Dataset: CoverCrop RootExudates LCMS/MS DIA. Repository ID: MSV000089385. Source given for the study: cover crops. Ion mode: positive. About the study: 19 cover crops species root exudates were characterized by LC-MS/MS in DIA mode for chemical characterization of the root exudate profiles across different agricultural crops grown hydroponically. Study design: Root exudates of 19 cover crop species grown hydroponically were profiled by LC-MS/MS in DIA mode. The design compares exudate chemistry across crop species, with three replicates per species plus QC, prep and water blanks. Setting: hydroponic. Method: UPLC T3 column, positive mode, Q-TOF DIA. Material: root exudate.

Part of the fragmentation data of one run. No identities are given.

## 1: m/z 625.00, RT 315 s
<m_z>102.035 112.112 114.092 130.029 133.086 148.039 149.024 201.047 207.066 226.158 238.158 263.212 265.107 279.095 331.210 332.213 421.110 449.266 450.245 450.744 479.153 563.377 564.379 604.404 604.905 605.407 611.324 619.391</m_z>
<relInt>9.0 11.6 26.5 24.6 13.1 24.7 65.7 10.0 32.5 14.9 9.4 18.2 31.3 11.9 100.0 15.4 17.5 15.2 52.7 20.6 30.1 70.8 20.8 50.9 34.3 13.6 12.2 12.4</relInt>

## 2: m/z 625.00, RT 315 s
<m_z>112.112 114.092 130.029 133.087 148.040 149.024 207.066 226.159 263.212 265.108 279.094 290.212 308.222 331.209 332.213 409.284 421.112 449.267 450.245 450.746 479.153 563.377 564.380 604.404 604.906 605.407 611.324 619.391</m_z>
<relInt>8.0 18.2 19.3 7.7 19.8 46.8 23.4 9.6 13.5 20.8 7.4 7.6 10.9 100.0 17.1 10.7 14.8 8.1 22.4 8.5 23.1 30.7 9.5 32.0 23.1 8.5 7.1 8.7</relInt>

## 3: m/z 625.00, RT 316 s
<m_z>112.113 114.092 130.029 148.040 149.024 182.145 207.066 226.159 229.048 263.213 265.108 290.212 296.202 308.223 309.227 331.210 332.213 409.285 410.289 421.111 449.269 450.246 479.153 563.378 604.404 604.905 605.406 611.325</m_z>
<relInt>6.2 12.6 12.4 11.6 32.0 7.5 17.6 5.9 7.0 9.0 14.4 15.6 12.2 25.2 5.0 100.0 15.8 21.9 6.6 11.2 5.1 7.9 19.3 11.1 22.4 14.3 5.4 4.8</relInt>

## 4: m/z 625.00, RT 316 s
<m_z>112.112 114.092 130.029 148.040 149.024 182.144 207.066 226.159 229.048 263.213 265.108 280.206 290.212 291.214 296.201 308.223 309.226 331.210 332.213 364.263 409.285 410.288 421.112 479.153 480.158 585.254 604.404 604.906</m_z>
<relInt>5.3 10.0 6.6 6.0 24.2 11.9 16.9 5.1 7.9 5.0 12.5 6.5 31.4 5.9 17.9 50.1 10.2 100.0 15.5 5.0 38.0 10.8 11.3 22.0 4.7 4.5 17.0 11.2</relInt>

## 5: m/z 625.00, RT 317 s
<m_z>112.112 114.092 139.088 149.024 182.144 207.066 226.159 229.048 238.158 262.217 265.108 280.206 290.212 291.215 296.201 308.222 309.226 331.210 332.213 364.263 409.285 410.289 421.111 479.153 480.157 585.253 604.404 604.904</m_z>
<relInt>5.1 9.6 4.4 20.1 14.3 16.2 5.0 9.5 4.2 5.6 11.8 8.7 40.6 8.1 18.8 70.3 13.1 100.0 15.3 5.6 44.7 12.5 11.0 24.3 5.1 5.6 12.9 9.3</relInt>

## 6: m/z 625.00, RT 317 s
<m_z>112.112 114.092 149.024 182.144 207.066 226.159 229.048 238.159 262.217 265.108 280.206 290.212 291.214 296.201 308.223 309.226 331.210 332.213 351.225 364.264 409.285 410.288 421.111 479.153 480.157 585.253 604.404 604.906</m_z>
<relInt>5.1 8.5 16.9 12.3 15.2 4.5 9.2 4.7 5.1 10.4 6.6 37.3 7.2 11.2 65.4 12.6 100.0 15.5 3.8 4.3 35.4 10.5 10.3 23.0 4.8 4.6 10.0 6.6</relInt>

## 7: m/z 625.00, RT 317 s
<m_z>112.112 114.092 149.024 182.144 207.065 226.160 229.048 238.159 262.217 265.108 279.093 280.206 290.212 291.216 296.201 308.222 309.225 331.209 332.213 409.285 410.288 421.110 479.152 480.156 563.377 604.403 604.905</m_z>
<relInt>4.5 8.1 13.9 7.0 13.2 4.1 8.6 6.4 3.1 8.5 3.1 3.7 23.4 4.3 4.8 37.2 6.9 100.0 16.7 19.5 5.6 8.4 19.2 4.1 4.1 6.1 4.7</relInt>

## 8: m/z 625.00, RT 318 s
<m_z>112.112 114.092 149.024 207.066 226.159 229.048 238.160 265.108 290.212 308.222 331.210 331.394 332.213 340.229 409.285 421.111 449.272 479.153 480.158 563.378 604.403</m_z>
<relInt>3.8 7.5 10.8 10.6 3.6 6.0 6.6 7.2 8.6 14.8 100.0 3.2 15.4 5.3 7.2 6.1 3.3 16.3 3.3 5.6 3.6</relInt>

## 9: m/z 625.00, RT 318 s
<m_z>112.112 114.092 149.023 207.066 226.158 229.047 238.159 265.107 308.223 331.209 331.394 332.212 340.228 341.236 363.142 418.304 421.111 449.272 479.153 480.157 563.377</m_z>
<relInt>3.1 7.0 9.3 9.5 3.4 5.0 6.4 6.1 5.0 100.0 3.4 15.8 8.8 3.5 3.9 3.6 4.7 3.5 15.2 3.3 9.4</relInt>

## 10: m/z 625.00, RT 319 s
<m_z>112.112 114.092 149.024 207.065 226.159 229.048 238.159 265.107 329.193 331.209 331.394 332.213 340.228 341.235 363.142 418.304 421.111 449.271 464.309 479.152 480.156 548.354 563.378 564.380</m_z>
<relInt>3.2 7.7 9.6 8.7 3.4 4.7 6.4 6.8 3.8 100.0 3.3 15.8 14.2 4.8 5.3 5.7 3.9 3.7 4.1 17.4 3.3 3.1 15.3 4.1</relInt>

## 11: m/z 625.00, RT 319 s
<m_z>112.112 114.092 149.024 207.066 226.159 229.047 238.159 265.108 329.193 331.210 331.394 332.213 340.228 341.234 363.142 418.305 421.111 449.272 464.310 479.153 480.156 548.354 563.378 564.380</m_z>
<relInt>3.2 9.0 10.2 9.6 4.4 3.1 6.7 8.4 6.1 100.0 3.1 15.8 18.2 5.9 6.1 7.9 3.3 4.7 5.2 22.0 4.6 4.8 21.2 6.5</relInt>

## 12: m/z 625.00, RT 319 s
<m_z>112.112 114.092 149.024 157.050 207.066 226.159 238.160 265.108 279.094 311.202 329.194 331.210 332.213 340.228 341.236 363.142 418.305 449.272 451.278 464.309 472.257 479.153 480.156 548.353 548.855 563.378 564.380 567.335</m_z>
<relInt>3.5 11.4 9.9 3.3 9.3 6.7 6.8 9.4 3.3 4.1 8.2 100.0 16.1 15.9 5.6 6.0 7.5 6.5 4.9 5.7 3.8 26.1 5.2 5.8 3.7 26.4 7.5 3.9</relInt>

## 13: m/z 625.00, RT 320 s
<m_z>112.112 114.092 149.024 207.066 226.159 227.169 238.160 265.107 311.202 329.194 331.210 331.394 332.213 340.229 341.236 363.142 418.309 449.272 451.278 464.311 472.256 479.153 480.156 548.354 548.856 563.378 564.381 567.336</m_z>
<relInt>3.5 12.5 7.5 8.1 9.6 3.1 5.3 7.9 3.9 8.2 100.0 3.1 15.9 9.6 3.8 4.1 5.1 7.1 7.3 5.6 6.9 21.1 4.5 6.6 3.9 28.1 8.4 4.1</relInt>

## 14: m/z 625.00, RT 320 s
<m_z>112.113 114.092 149.024 207.066 226.159 227.170 238.159 265.108 329.193 331.209 331.394 332.213 340.228 369.224 449.272 451.278 464.310 469.242 472.257 472.758 479.153 480.156 548.354 548.855 563.378 564.380 567.334</m_z>
<relInt>3.4 12.5 6.1 6.0 10.2 3.4 4.5 6.5 7.3 100.0 3.1 15.8 4.0 3.6 7.5 8.7 5.5 3.7 11.4 4.5 15.6 3.5 7.5 4.5 26.4 8.0 3.7</relInt>

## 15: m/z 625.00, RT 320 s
<m_z>112.113 114.092 149.024 207.066 210.146 226.159 227.172 238.159 265.107 329.194 331.210 332.213 369.224 449.273 451.279 464.311 469.243 472.257 472.759 479.153 480.156 517.337 548.353 548.855 563.377 564.381 567.336 597.890</m_z>
<relInt>4.6 13.8 6.6 6.9 3.5 10.9 3.7 5.3 6.3 9.2 100.0 14.7 4.2 9.2 8.7 5.5 5.7 20.3 8.8 15.6 3.2 3.6 9.5 5.6 24.2 7.2 3.7 3.5</relInt>

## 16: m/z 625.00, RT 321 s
<m_z>112.113 114.091 149.024 201.048 207.066 210.148 226.160 228.162 238.160 265.107 279.094 329.194 331.209 332.213 363.143 449.272 451.278 464.310 469.243 472.256 472.758 479.153 548.354 548.854 563.378 564.380 567.335 597.889</m_z>
<relInt>6.3 17.8 8.2 4.5 9.7 5.2 12.0 4.6 7.6 8.9 4.5 14.1 100.0 16.3 4.9 13.7 6.9 5.8 7.6 29.3 11.7 20.1 14.8 9.0 24.0 7.5 4.7 4.8</relInt>

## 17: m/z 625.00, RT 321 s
<m_z>84.960 112.112 114.092 149.024 207.066 210.148 226.159 238.159 265.108 279.094 329.194 331.209 332.213 338.212 363.143 431.228 449.273 469.244 472.256 472.759 479.153 480.158 548.354 548.856 563.377 564.380 576.408 597.888</m_z>
<relInt>6.5 9.4 23.2 12.7 14.9 7.6 11.0 12.5 12.4 7.1 20.8 100.0 15.6 7.4 8.7 7.1 18.5 7.1 26.7 10.6 32.5 7.3 22.8 14.4 27.0 7.6 7.5 7.3</relInt>

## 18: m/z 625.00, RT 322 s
<m_z>84.960 112.112 114.092 149.024 207.066 210.149 226.159 228.162 238.159 240.175 265.107 279.094 329.194 331.209 332.214 338.212 354.203 363.142 431.226 449.272 472.256 479.153 480.156 548.354 548.855 563.378 564.381 576.408</m_z>
<relInt>8.7 12.2 26.9 17.5 20.4 8.4 14.1 8.2 20.8 8.2 14.8 9.3 24.1 100.0 15.0 12.4 9.9 12.0 8.4 20.4 15.1 43.5 9.1 28.2 16.1 38.1 11.1 12.1</relInt>

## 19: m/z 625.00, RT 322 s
<m_z>84.960 112.112 114.092 149.023 207.066 210.149 226.159 230.191 238.159 240.176 265.108 279.094 329.194 331.209 332.213 338.212 354.203 363.143 387.199 431.225 449.271 479.153 480.157 548.353 548.856 563.377 564.380 576.409</m_z>
<relInt>10.1 17.6 34.9 20.5 23.3 10.4 20.3 9.5 27.4 14.1 18.8 11.9 22.8 100.0 17.2 14.6 20.4 10.3 9.4 9.6 17.8 48.4 9.8 31.2 20.5 64.8 18.7 19.7</relInt>

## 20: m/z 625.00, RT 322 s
<m_z>84.960 112.112 114.092 149.024 201.048 207.066 210.148 226.159 228.163 238.159 240.175 265.108 308.166 329.194 331.209 332.214 338.211 354.203 387.199 449.271 479.152 548.354 548.857 563.378 564.381 576.408 577.407 597.888</m_z>
<relInt>14.8 25.4 47.8 29.1 15.4 32.5 16.7 37.8 14.4 46.1 19.7 27.4 15.1 27.2 94.0 15.9 16.2 31.8 18.2 22.0 50.9 38.9 23.5 100.0 27.8 38.4 15.9 14.0</relInt>

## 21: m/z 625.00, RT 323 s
<m_z>84.960 112.112 114.092 149.024 201.048 207.066 210.148 226.159 230.191 238.159 240.175 265.108 279.094 321.168 329.193 331.209 354.202 369.225 387.200 449.272 479.153 548.355 548.855 563.377 564.380 576.409 577.409 597.889</m_z>
<relInt>21.2 34.4 68.6 34.4 22.7 42.6 25.4 54.8 19.3 60.1 24.0 35.5 22.5 17.6 28.4 73.6 36.5 19.1 28.9 19.4 59.0 40.1 22.9 100.0 29.5 58.5 23.8 17.0</relInt>

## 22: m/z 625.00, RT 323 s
<m_z>84.960 112.112 114.092 149.024 201.047 207.066 210.147 226.159 228.163 230.191 238.159 240.175 265.107 279.094 321.167 329.195 331.209 354.202 369.225 387.200 479.153 548.352 548.855 562.354 563.377 564.383 576.409 577.405</m_z>
<relInt>30.2 55.8 100.0 49.8 34.8 64.9 38.2 82.8 31.8 30.9 66.1 28.5 58.1 36.5 29.3 35.3 72.1 33.2 25.0 47.1 83.7 38.5 24.0 25.6 85.4 28.4 96.5 40.1</relInt>

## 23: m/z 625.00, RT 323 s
<m_z>84.960 91.054 100.112 112.112 114.092 149.024 201.047 207.066 210.147 226.159 227.173 228.161 230.192 238.159 265.108 279.094 321.167 329.194 331.209 369.224 387.199 451.278 479.153 548.352 563.377 576.408 577.407 604.897</m_z>
<relInt>27.9 23.3 20.5 55.9 100.0 47.4 34.0 67.5 26.7 63.4 22.9 27.1 31.1 45.4 64.2 31.6 26.5 19.5 48.9 22.3 40.8 35.5 69.6 23.0 37.0 79.4 41.4 21.8</relInt>

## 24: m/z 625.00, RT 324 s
<m_z>84.960 91.054 100.112 112.112 114.091 149.023 201.047 207.066 210.147 226.159 228.161 230.191 238.160 265.108 279.093 321.168 331.209 369.224 387.199 451.278 452.282 479.152 561.878 576.408 577.402 604.893 605.395 611.409</m_z>
<relInt>27.5 21.2 21.2 50.6 100.0 45.5 23.6 63.3 23.8 46.2 27.0 28.9 30.5 75.7 28.2 23.5 40.8 24.7 28.1 74.8 20.2 67.9 18.0 59.1 36.8 27.6 23.4 20.7</relInt>

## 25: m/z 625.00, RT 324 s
<m_z>84.960 91.055 100.112 112.112 114.092 149.023 201.047 207.066 210.149 226.159 228.162 230.192 238.158 265.107 279.094 289.228 321.168 331.210 363.143 387.200 451.278 452.281 479.153 576.408 577.400 604.896 605.398 611.412</m_z>
<relInt>18.5 15.2 13.4 38.1 80.2 36.8 20.4 47.1 15.4 23.3 24.7 20.1 20.5 60.9 21.0 16.3 13.4 24.5 17.9 18.1 100.0 21.3 46.0 34.3 26.7 28.6 21.9 12.6</relInt>

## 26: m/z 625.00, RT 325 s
<m_z>84.960 100.113 112.112 114.092 149.024 201.048 207.066 210.148 226.159 228.162 230.191 238.159 262.162 265.108 279.094 289.228 331.209 363.142 387.201 451.278 452.282 479.153 494.269 576.408 577.398 604.896 605.397 611.409</m_z>
<relInt>14.8 10.4 35.2 63.4 31.3 17.3 37.1 11.4 14.7 22.6 14.7 15.7 14.1 44.6 17.2 17.9 16.3 25.2 15.4 100.0 22.9 30.8 16.0 23.8 21.7 29.2 21.4 12.5</relInt>

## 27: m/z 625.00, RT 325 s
<m_z>84.960 112.112 114.092 133.086 149.024 201.048 207.066 210.149 226.159 228.162 230.191 238.159 262.163 265.108 279.094 289.228 331.210 363.142 387.200 451.278 452.280 479.154 494.269 494.771 576.409 577.400 604.896 605.397</m_z>
<relInt>18.4 42.8 73.9 14.7 36.7 18.1 42.8 16.7 21.5 25.8 21.0 27.1 27.5 48.8 16.0 25.3 16.6 46.3 16.1 100.0 24.4 29.9 39.1 17.9 28.1 24.4 45.1 35.4</relInt>

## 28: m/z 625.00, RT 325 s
<m_z>84.960 112.112 114.092 133.087 149.024 201.047 207.066 210.148 226.158 228.163 230.190 238.159 262.163 265.107 279.095 289.228 331.209 363.142 375.236 451.278 452.282 479.153 494.270 494.771 576.408 577.402 604.896 605.398</m_z>
<relInt>21.9 54.3 93.2 27.5 48.3 22.7 56.7 21.4 25.6 28.3 28.5 45.7 40.7 58.7 26.5 30.6 22.1 83.1 23.0 78.2 22.4 40.0 100.0 41.6 30.8 26.7 71.1 56.9</relInt>

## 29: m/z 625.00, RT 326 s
<m_z>84.960 112.113 114.092 133.087 149.024 201.047 207.066 226.159 230.191 238.160 247.217 262.163 265.108 279.094 289.227 331.209 363.142 375.235 451.279 479.153 494.269 494.772 495.274 576.408 577.400 604.896 605.398 605.898</m_z>
<relInt>15.9 34.7 56.7 20.6 33.6 16.1 34.2 20.5 23.2 36.4 15.5 23.8 36.9 16.1 15.9 17.4 62.6 20.2 24.3 28.1 100.0 45.7 15.7 19.7 16.5 60.6 46.7 16.5</relInt>

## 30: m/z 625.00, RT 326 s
<m_z>112.112 114.092 133.087 149.023 201.048 207.065 226.159 228.165 230.191 238.159 240.175 247.217 262.162 265.108 279.094 331.209 363.142 375.235 376.321 479.153 494.270 494.772 495.275 576.409 577.399 604.895 605.398 605.898</m_z>
<relInt>33.8 55.4 20.7 38.7 13.9 32.9 17.8 18.7 28.1 39.9 16.4 20.2 16.2 32.5 15.3 18.1 56.6 22.4 22.5 33.2 100.0 44.0 17.8 14.6 16.8 72.3 53.1 18.7</relInt>

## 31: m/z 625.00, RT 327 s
<m_z>112.113 114.092 133.087 149.024 201.048 207.066 210.149 222.129 223.136 226.159 228.166 230.191 238.159 240.175 247.218 265.107 279.094 331.210 363.142 375.237 376.321 479.153 494.270 494.771 577.394 604.896 605.398 605.899</m_z>
<relInt>32.3 61.2 16.8 41.3 15.8 37.8 16.1 22.0 23.9 22.4 22.7 30.2 45.6 23.3 29.5 31.2 15.4 22.1 43.7 30.5 31.9 37.1 75.9 32.7 19.9 100.0 68.7 26.3</relInt>

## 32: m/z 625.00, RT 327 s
<m_z>112.112 114.092 149.023 201.047 207.066 210.149 222.128 223.136 226.159 228.166 230.191 238.160 240.175 247.217 265.107 279.094 331.209 363.142 375.236 376.320 479.153 494.270 577.394 582.913 604.896 605.396 605.899 611.361</m_z>
<relInt>28.9 59.7 35.3 15.4 35.2 17.2 23.3 27.5 19.1 21.7 24.9 43.5 37.8 28.2 29.1 14.4 18.5 28.7 29.5 26.2 34.0 39.2 23.0 16.2 100.0 71.8 26.0 15.7</relInt>

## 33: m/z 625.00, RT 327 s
<m_z>112.112 114.092 149.024 207.066 210.148 222.128 223.136 226.159 228.167 229.048 230.191 238.159 240.175 247.218 265.107 292.227 331.209 363.143 375.235 479.152 493.298 577.394 582.914 593.906 604.896 605.397 605.899 611.362</m_z>
<relInt>28.8 54.6 32.0 34.2 19.0 18.3 20.1 19.9 23.0 15.5 20.8 41.7 41.8 21.4 30.5 26.0 15.3 30.1 29.2 35.9 15.8 25.7 16.2 16.7 100.0 68.4 26.3 18.1</relInt>

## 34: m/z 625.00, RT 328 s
<m_z>84.960 112.112 114.092 149.024 207.066 210.147 226.158 228.161 229.049 230.190 238.159 240.175 265.107 274.217 279.095 292.228 331.209 363.142 375.236 479.153 493.298 550.348 577.393 582.913 604.896 605.397 605.899 611.362</m_z>
<relInt>14.7 22.6 54.2 29.2 32.9 20.0 19.0 16.8 16.7 18.9 37.5 41.4 29.2 14.7 15.1 30.0 15.5 45.6 35.4 36.7 16.8 16.6 28.7 14.9 100.0 64.4 24.6 15.7</relInt>

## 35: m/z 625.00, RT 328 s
<m_z>84.960 112.113 114.092 149.024 201.047 207.066 210.147 226.159 228.164 229.048 230.192 238.159 240.175 242.191 265.108 279.094 292.228 363.142 375.236 411.127 479.153 493.298 564.362 577.394 582.913 604.896 605.397 605.900</m_z>
<relInt>16.8 27.5 66.3 35.2 18.2 44.6 25.4 23.8 22.8 25.8 21.9 50.1 39.2 16.6 35.2 23.3 27.4 79.4 52.1 16.7 45.0 22.7 33.2 32.1 17.0 100.0 71.5 25.7</relInt>

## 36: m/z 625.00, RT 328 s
<m_z>84.960 112.113 114.092 149.024 201.047 207.065 210.147 226.159 228.162 229.048 230.191 238.159 240.175 265.108 279.095 292.228 363.142 364.146 375.236 411.126 451.278 479.153 493.298 564.362 577.394 604.896 605.398 605.897</m_z>
<relInt>15.0 23.5 57.9 33.2 15.6 36.6 24.3 22.2 21.2 25.5 19.7 44.6 31.1 31.9 16.7 15.8 100.0 17.4 56.2 17.2 25.0 45.7 27.0 52.1 33.5 81.3 59.3 21.1</relInt>

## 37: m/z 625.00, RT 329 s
<m_z>84.960 112.112 114.092 149.024 207.065 210.147 226.159 228.162 229.049 230.190 238.159 240.175 265.108 296.202 363.142 364.147 375.236 411.127 451.278 479.153 493.298 513.267 564.362 565.367 577.393 604.896 605.397 605.899</m_z>
<relInt>14.0 22.8 54.4 31.5 36.4 21.2 20.0 17.8 24.0 15.8 32.1 22.2 29.0 38.2 100.0 16.1 48.0 16.4 42.6 42.8 28.4 14.5 68.6 19.2 30.0 54.7 37.1 14.3</relInt>

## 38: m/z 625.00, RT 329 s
<m_z>112.112 114.092 149.024 207.066 210.149 226.158 228.164 229.050 230.191 238.159 240.175 265.108 296.201 297.205 363.142 364.145 375.236 376.208 411.126 451.278 452.282 479.153 493.298 564.362 565.364 577.395 604.895 605.397</m_z>
<relInt>10.3 26.9 17.0 17.4 11.5 9.2 11.4 12.8 9.5 13.1 8.7 13.0 100.0 22.5 49.2 8.6 29.0 8.6 11.4 36.4 8.8 22.8 18.0 34.2 9.6 14.1 23.2 15.2</relInt>

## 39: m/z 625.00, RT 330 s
<m_z>112.113 114.091 149.024 207.066 210.148 226.159 229.050 230.191 238.160 265.107 281.178 289.229 296.201 297.204 363.142 364.146 375.236 411.127 451.278 452.281 479.153 493.299 564.362 565.366 577.393 604.896 605.397</m_z>
<relInt>3.9 10.3 6.6 6.8 5.0 3.6 4.8 4.0 3.6 4.2 4.1 3.0 100.0 21.4 16.6 3.1 11.7 3.9 15.5 3.6 9.0 6.9 9.9 3.1 4.7 6.1 4.7</relInt>

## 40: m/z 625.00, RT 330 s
<m_z>114.092 149.024 207.066 229.051 230.191 265.108 281.178 296.201 297.205 363.142 375.236 451.278 479.152 493.299 516.284 564.363</m_z>
<relInt>7.0 5.0 5.0 3.5 3.1 3.0 4.1 100.0 20.8 12.2 8.8 7.6 7.1 4.8 3.1 3.9</relInt>

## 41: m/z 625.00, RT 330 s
<m_z>112.113 114.092 149.023 207.066 230.191 265.108 281.178 289.227 296.201 297.205 363.142 375.236 451.278 479.153 493.298 516.283 516.785 577.393</m_z>
<relInt>3.6 7.9 6.0 6.0 3.8 3.7 4.0 4.5 100.0 21.6 16.3 9.1 4.7 9.2 5.4 7.3 3.4 3.2</relInt>

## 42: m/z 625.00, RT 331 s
<m_z>84.960 112.112 114.092 149.024 207.066 210.148 226.159 229.050 230.191 238.160 242.190 247.058 265.108 279.094 289.227 296.201 297.204 363.142 364.145 375.235 411.125 464.308 479.153 493.297 516.282 516.784 517.286 577.393</m_z>
<relInt>3.8 5.1 13.6 10.0 10.5 3.9 4.4 5.7 5.7 4.5 4.1 4.1 7.0 3.9 7.7 100.0 20.7 32.2 5.6 12.1 4.1 6.0 19.1 7.7 20.9 9.3 3.9 5.6</relInt>

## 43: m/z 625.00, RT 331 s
<m_z>112.112 114.092 133.088 149.024 207.066 226.159 228.164 229.049 230.191 238.160 242.191 247.058 265.108 289.227 296.201 297.205 363.142 364.146 375.236 411.126 464.309 479.152 480.156 493.298 516.283 516.784 517.284 577.394</m_z>
<relInt>12.2 30.7 11.1 26.4 24.8 10.0 10.8 12.3 11.5 11.1 9.8 11.6 19.2 14.5 100.0 22.1 87.4 15.8 30.6 10.7 16.1 52.3 11.2 14.1 65.4 31.9 10.3 14.4</relInt>

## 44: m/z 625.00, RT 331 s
<m_z>112.112 114.092 133.088 149.024 207.066 229.050 230.191 238.160 240.175 242.191 247.059 265.108 279.094 296.201 305.100 352.211 363.142 364.146 373.186 375.235 411.126 464.309 479.153 480.156 493.299 516.282 516.784 577.393</m_z>
<relInt>12.5 33.1 11.1 29.0 27.1 11.9 10.8 9.9 9.4 10.8 14.8 22.3 9.5 36.0 9.8 13.2 100.0 17.5 10.1 30.0 9.5 12.6 61.0 11.7 11.6 58.6 26.8 15.4</relInt>

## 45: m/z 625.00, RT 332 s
<m_z>112.113 114.092 149.024 207.066 228.162 229.049 230.191 240.176 242.191 247.058 265.107 279.094 291.204 296.201 305.100 352.210 363.142 364.145 373.185 375.236 464.309 479.153 480.156 516.282 516.784 531.387 564.363 577.393</m_z>
<relInt>12.3 32.4 30.0 27.4 10.0 10.0 12.4 9.4 9.8 14.1 24.2 9.3 9.4 11.1 10.4 10.4 100.0 16.1 10.9 26.9 9.4 55.8 10.9 30.3 13.0 9.2 13.4 16.9</relInt>

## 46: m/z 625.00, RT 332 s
<m_z>84.960 112.112 114.092 149.024 201.047 207.066 210.148 228.161 229.048 230.190 242.191 247.058 265.107 279.094 291.204 305.101 363.142 364.145 373.187 375.235 431.225 464.307 479.153 480.157 516.283 564.362 575.398 577.393</m_z>
<relInt>9.8 13.7 37.4 29.0 10.1 29.2 10.6 10.9 11.1 12.5 11.7 14.6 26.0 10.2 10.4 9.5 100.0 16.3 10.8 22.0 13.8 9.9 60.1 12.4 14.7 27.0 10.1 20.5</relInt>

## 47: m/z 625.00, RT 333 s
<m_z>84.960 100.113 112.113 114.092 149.024 201.047 207.066 210.149 228.161 229.048 230.190 242.190 247.058 265.107 279.094 305.101 363.142 364.144 375.236 431.225 464.309 479.152 480.156 562.347 564.361 565.366 575.400 577.395</m_z>
<relInt>11.0 10.2 15.7 45.3 34.3 11.0 33.0 15.4 12.6 10.8 15.5 14.2 13.7 31.3 11.6 10.1 100.0 16.6 19.3 16.8 18.1 63.0 14.1 10.9 59.0 19.0 11.8 25.8</relInt>

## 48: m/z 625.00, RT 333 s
<m_z>84.960 100.113 112.112 114.091 149.024 201.047 207.065 210.149 228.160 230.190 242.190 247.059 252.175 265.107 279.093 363.142 364.145 375.235 431.225 464.310 479.153 480.157 542.380 562.347 564.362 565.364 575.398 577.393</m_z>
<relInt>13.5 12.4 20.4 53.4 39.1 13.9 37.0 20.9 14.4 19.7 18.4 14.3 11.9 36.9 14.5 100.0 17.2 17.8 16.2 31.3 68.5 14.4 13.2 12.3 99.6 29.4 16.8 30.6</relInt>

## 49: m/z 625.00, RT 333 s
<m_z>84.960 112.113 114.092 149.024 201.048 207.066 210.149 226.159 228.162 229.048 230.190 242.191 252.175 265.107 279.095 363.142 364.146 375.236 431.226 460.378 464.310 479.153 480.157 542.381 564.363 565.365 575.400 577.394</m_z>
<relInt>14.4 23.9 54.5 39.2 12.4 37.4 19.8 13.4 18.7 13.5 18.7 22.7 12.5 33.3 16.0 80.6 14.0 13.5 14.0 17.1 35.1 65.3 13.3 13.3 100.0 31.6 15.8 24.2</relInt>

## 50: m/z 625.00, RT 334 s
<m_z>84.960 100.112 112.112 114.092 149.024 201.047 207.066 210.150 226.158 228.162 230.190 242.191 252.176 265.107 279.094 305.100 341.245 363.142 431.226 460.379 464.308 479.153 480.156 542.378 564.363 565.366 575.401 577.392</m_z>
<relInt>13.6 11.7 19.6 53.5 37.6 12.7 34.8 17.8 15.7 19.0 16.9 19.9 14.5 31.7 13.3 11.5 12.4 56.4 13.8 19.3 22.6 64.8 12.1 11.1 100.0 26.7 14.7 18.6</relInt>

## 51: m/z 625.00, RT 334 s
<m_z>84.960 112.113 114.091 149.024 201.048 207.066 210.149 226.157 228.161 230.190 242.191 252.175 265.108 279.094 341.244 363.142 363.249 431.226 460.378 463.292 464.308 479.152 480.156 531.389 564.362 565.364 575.399 577.394</m_z>
<relInt>13.5 20.2 61.5 44.9 17.4 47.4 20.4 13.4 20.4 16.7 20.8 16.9 45.1 17.3 14.1 51.4 12.2 27.0 18.0 12.4 15.0 85.8 18.8 12.4 100.0 28.6 16.8 16.9</relInt>
